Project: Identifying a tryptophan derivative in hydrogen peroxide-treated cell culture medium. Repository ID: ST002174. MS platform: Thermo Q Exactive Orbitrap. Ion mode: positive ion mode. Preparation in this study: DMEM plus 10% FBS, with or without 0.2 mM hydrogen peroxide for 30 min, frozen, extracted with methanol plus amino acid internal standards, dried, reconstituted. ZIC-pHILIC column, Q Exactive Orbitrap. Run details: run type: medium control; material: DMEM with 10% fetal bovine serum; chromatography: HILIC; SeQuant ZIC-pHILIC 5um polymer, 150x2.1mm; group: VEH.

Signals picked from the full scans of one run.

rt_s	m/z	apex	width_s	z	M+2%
757	401.019	3.1e4	12	-	-
757	283.018	3.1e4	28	-	-
757	435.032	2.9e4	11	-	-
757	413.050	2.8e4	12	-	-
758	234.144	1.2e5	12	1	-
758	124.041	6.5e4	22	-	-
758	414.046	6.4e4	12	-	-
758	261.155	5.1e4	12	-	-
758	373.029	4.5e4	12	-	-
758	691.122	4.4e4	9	-	-
758	101.108	4.2e4	19	-	-
758	338.085	3.9e4	23	-	-
758	261.036	3.9e4	14	-	-
758	84.056	3.4e4	134	-	-
758	265.168	3.1e4	9	-	-
760	184.029	1.2e5	8	-	-
760	293.083	1.2e5	14	1	-
760	212.040	6.1e4	11	-	-
760	156.042	3.8e4	22	-	-
760	165.050	3.3e4	19	-	-
760	573.222	3.0e4	11	2	-
760	334.964	3.0e4	10	-	-
760	147.984	2.8e4	25	-	-
761	309.165	3.7e4	15	-	-
763	184.027	1.0e5	10	-	-
763	275.170	4.3e4	14	-	-
763	280.187	3.2e4	14	-	-
764	88.076	2.4e5	38	-	-
764	204.134	1.2e5	15	-	-
764	164.085	8.8e4	42	-	-
765	107.090	6.4e4	21	-	-
770	165.126	3.2e4	51	-	-
770	179.996	3.0e4	15	-	-
771	183.006	2.7e5	11	-	-
771	259.041	3.8e4	14	-	-
772	180.999	7.2e4	12	-	-
772	204.988	4.1e4	15	-	-
774	232.140	2.8e5	18	1	-
774	124.041	5.9e4	17	-	-
774	178.992	5.9e4	12	-	-
